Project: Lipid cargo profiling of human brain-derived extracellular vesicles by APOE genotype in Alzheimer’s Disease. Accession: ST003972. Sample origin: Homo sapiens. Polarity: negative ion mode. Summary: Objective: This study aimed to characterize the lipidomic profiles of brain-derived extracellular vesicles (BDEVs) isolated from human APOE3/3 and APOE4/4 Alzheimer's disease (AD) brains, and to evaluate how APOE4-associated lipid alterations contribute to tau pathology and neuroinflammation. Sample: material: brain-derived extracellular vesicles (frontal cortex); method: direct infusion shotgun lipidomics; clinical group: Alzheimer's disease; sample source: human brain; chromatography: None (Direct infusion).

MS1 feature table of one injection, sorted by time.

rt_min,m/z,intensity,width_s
3.65,827.946,1.1e5,15
3.65,737.496,1.1e5,14
3.65,703.494,9.1e4,20
3.65,733.469,8.8e4,14
3.65,846.552,8.2e4,13
3.65,736.990,7.5e4,13
3.65,764.526,7.4e4,13
3.65,598.434,7.4e4,17
3.65,713.496,6.8e4,13
3.65,663.391,6.5e4,23
3.65,833.522,6.4e4,7
3.65,719.453,6.3e4,9
3.65,675.463,5.7e4,8
3.65,726.442,5.6e4,18
3.65,689.417,5.5e4,5
3.65,801.550,5.4e4,3
3.65,595.968,5.3e4,15
3.65,985.833,4.8e4,10
3.65,940.833,4.6e4,3
3.65,933.537,4.5e4,4
3.65,904.657,4.4e4,8
3.65,737.539,8.9e4,12
3.65,581.436,5.7e4,10
3.66,809.940,1.1e5,13
3.66,697.492,9.4e4,7
3.66,956.927,6.5e4,31
3.66,861.948,4.9e4,19
3.66,850.526,4.3e4,4
3.67,603.477,1.0e5,8
3.67,738.503,1.0e5,11
3.67,586.316,9.7e4,7
3.67,617.950,9.1e4,10
3.67,607.327,8.4e4,7
3.67,557.150,7.4e4,8
3.67,794.572,7.0e4,18
3.67,578.276,7.0e4,14
3.67,908.644,6.6e4,4
3.67,760.444,6.6e4,32
3.67,587.869,6.4e4,24
3.67,553.972,6.0e4,10
